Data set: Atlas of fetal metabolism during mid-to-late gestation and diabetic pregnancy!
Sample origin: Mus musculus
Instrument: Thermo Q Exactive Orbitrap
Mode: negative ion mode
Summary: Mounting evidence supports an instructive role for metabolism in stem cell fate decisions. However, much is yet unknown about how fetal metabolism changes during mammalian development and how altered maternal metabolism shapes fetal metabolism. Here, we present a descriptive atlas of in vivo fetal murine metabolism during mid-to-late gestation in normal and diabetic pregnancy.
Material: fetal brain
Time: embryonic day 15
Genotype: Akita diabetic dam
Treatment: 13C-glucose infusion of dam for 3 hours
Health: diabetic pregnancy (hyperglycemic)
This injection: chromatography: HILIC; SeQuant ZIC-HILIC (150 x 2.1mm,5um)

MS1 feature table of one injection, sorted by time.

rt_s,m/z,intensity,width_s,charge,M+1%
467,161.0438,2.7e6,21,1,9
467,261.0716,7.2e5,18,1,13
470,214.0471,1.1e7,24,1,5
470,110.9835,1.0e6,15,-,-
470,469.1236,7.2e5,18,1,24
470,146.0242,5.7e5,21,-,-
470,104.0336,5.2e5,27,-,-
473,146.0441,7.3e7,15,-,-
473,148.0509,1.6e7,21,1,17
473,147.0475,1.6e7,21,-,-
473,102.0543,4.4e6,21,1,16
473,128.0336,3.1e6,24,1,17
473,329.1102,2.6e6,21,1,27
473,397.1125,5.8e5,18,1,12
473,168.0414,5.6e5,21,-,-
473,96.9783,3.1e5,15,-,-
473,350.0710,3.0e5,18,1,14
476,244.0577,3.3e7,21,1,6
476,96.9679,2.1e7,18,1,0
476,182.0571,7.6e6,21,1,5
476,130.0492,1.7e6,12,1,7
476,78.9574,1.6e6,24,-,-
476,122.9835,1.5e6,21,-,-
476,427.1228,9.6e5,18,1,13
476,152.0100,8.1e5,21,-,-
476,280.0342,7.9e5,18,-,-
476,225.0630,7.2e5,24,1,7
476,146.0261,5.3e5,18,-,-
476,200.0677,5.0e5,21,-,-
476,365.1228,4.7e5,18,1,11
476,146.0917,4.5e5,27,1,17
476,145.9981,3.5e5,15,-,-
476,228.0627,3.1e5,21,-,-
476,95.9601,3.1e5,18,-,-
476,294.0497,2.7e5,18,-,-
479,174.0649,9.1e5,21,1,8
479,174.1006,6.3e5,15,1,8
479,146.0510,2.8e5,18,-,-
479,74.0231,2.7e5,24,-,-
482,174.0361,1.7e6,21,-,-
482,88.0387,5.1e5,40,-,-
482,135.0385,3.9e5,15,-,-
485,174.0390,1.2e8,24,1,7
485,130.0492,2.2e6,15,1,5
485,160.0598,2.2e6,21,1,7
485,114.0179,7.9e5,24,1,6
485,115.0019,5.9e5,36,1,11
485,175.0362,4.2e5,24,-,-
485,166.0276,3.9e5,21,-,-
485,156.0284,3.6e5,24,-,-
485,315.0944,2.7e5,21,1,23
488,132.0285,1.5e7,24,1,16
488,174.0307,7.2e5,24,-,-
488,174.0469,6.9e5,24,-,-
488,174.0453,5.8e5,18,-,-
488,131.0809,4.7e5,21,1,6
488,349.0868,4.5e5,18,1,12
488,173.9767,3.8e5,9,-,-
488,174.0492,3.1e5,18,-,-
491,300.0474,5.0e5,22,1,11
491,174.0993,4.4e5,15,-,-
491,134.0455,4.4e5,28,1,5
497,171.0048,6.8e6,19,1,10
497,487.0974,9.7e5,19,1,15
497,346.0527,9.5e5,16,1,19
497,366.0658,6.6e5,18,1,14
497,384.0765,4.0e5,18,1,15
497,304.0426,3.2e5,16,1,26
501,191.0181,7.6e6,31,1,7
501,209.0288,3.2e6,28,-,-
501,129.0176,2.9e6,25,1,5
501,87.0071,3.5e5,22,-,-
501,343.0182,3.2e5,16,-,-
501,280.1024,3.2e5,19,1,10
501,429.0558,3.0e5,19,1,10
501,292.0662,2.9e5,19,1,16
504,78.9574,1.8e6,9,-,-
504,363.0318,1.4e6,16,1,18
504,401.0552,1.2e6,19,1,14
504,150.9928,1.2e6,25,-,-
504,381.0421,1.1e6,16,1,27
504,419.0659,8.0e5,19,1,14
504,258.0371,4.5e5,22,1,6
507,421.0622,1.3e6,16,1,8
507,323.0269,1.1e6,19,1,11
507,316.0326,8.9e5,22,1,10
507,632.0969,3.4e5,13,-,-
507,232.0090,3.3e5,19,-,-
510,210.0270,2.0e7,19,1,4
510,606.0711,9.8e6,19,1,24
510,117.0176,4.2e6,13,-,-
510,302.5321,1.7e6,19,2,24
510,192.0164,1.6e6,16,-,-
510,298.0223,1.2e6,32,1,9
510,120.9791,3.4e5,19,-,-
510,613.1368,3.3e5,19,1,25
510,130.0604,2.8e5,19,-,-
510,279.0344,2.7e5,22,-,-
513,140.0100,1.1e7,9,-,-
513,147.0282,6.3e6,34,1,8
